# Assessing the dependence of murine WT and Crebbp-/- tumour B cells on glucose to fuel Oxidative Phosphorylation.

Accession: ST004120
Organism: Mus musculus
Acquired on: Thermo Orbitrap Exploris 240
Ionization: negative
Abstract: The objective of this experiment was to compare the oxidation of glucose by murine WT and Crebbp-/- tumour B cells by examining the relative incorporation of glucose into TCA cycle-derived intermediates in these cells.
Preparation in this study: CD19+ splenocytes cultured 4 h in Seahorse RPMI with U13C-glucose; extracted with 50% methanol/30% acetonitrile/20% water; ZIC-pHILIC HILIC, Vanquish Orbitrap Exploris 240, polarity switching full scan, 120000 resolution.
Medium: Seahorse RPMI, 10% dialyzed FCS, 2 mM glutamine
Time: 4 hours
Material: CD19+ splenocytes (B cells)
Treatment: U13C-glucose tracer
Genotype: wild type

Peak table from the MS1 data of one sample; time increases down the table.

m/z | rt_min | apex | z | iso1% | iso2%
83.025 | 20.11 | 1.5e5 | - | - | -
82.041 | 20.11 | 5.8e4 | - | - | -
105.046 | 20.11 | 4.7e4 | - | - | -
92.025 | 20.11 | 3.9e4 | - | - | -
123.056 | 20.11 | 3.5e4 | - | - | -
165.058 | 20.15 | 1.0e5 | - | - | -
335.902 | 20.18 | 3.8e4 | - | - | -
336.898 | 20.24 | 1.2e5 | - | - | -
165.058 | 20.29 | 1.0e5 | - | - | -
166.050 | 20.30 | 3.9e4 | - | - | -
340.203 | 20.32 | 3.3e4 | - | - | -
116.035 | 20.38 | 3.5e4 | - | - | -
81.045 | 20.40 | 6.6e4 | - | - | -
74.025 | 20.42 | 9.6e4 | - | - | -
277.931 | 20.43 | 4.4e4 | - | - | -
258.921 | 20.46 | 1.9e5 | - | - | -
106.041 | 20.46 | 1.7e5 | - | - | -
165.058 | 20.46 | 1.0e5 | - | - | -
257.925 | 20.53 | 4.9e4 | - | - | -
275.935 | 20.54 | 6.6e4 | - | - | -
302.928 | 20.57 | 4.5e4 | - | - | -
440.872 | 20.57 | 4.2e4 | - | - | -
242.961 | 20.59 | 5.2e4 | - | - | -
469.012 | 20.59 | 3.4e4 | - | - | -
74.025 | 20.60 | 8.2e4 | - | - | -
141.021 | 20.62 | 3.2e4 | - | - | -
436.038 | 20.64 | 3.8e4 | - | - | -
73.030 | 20.68 | 4.9e5 | - | - | -
106.041 | 20.68 | 2.0e5 | - | - | -
166.051 | 20.75 | 3.5e4 | - | - | -
279.233 | 20.75 | 3.3e4 | - | - | -
165.058 | 20.78 | 1.1e5 | - | - | -
380.905 | 20.78 | 6.3e4 | - | - | -
141.021 | 20.79 | 3.5e4 | - | - | -
259.921 | 20.83 | 4.0e4 | - | - | -
166.059 | 20.83 | 3.9e4 | - | - | -
74.025 | 20.86 | 8.8e4 | - | - | -
165.058 | 20.92 | 1.0e5 | - | - | -
90.971 | 20.97 | 4.8e4 | - | - | -
74.025 | 21.03 | 8.5e4 | - | - | -
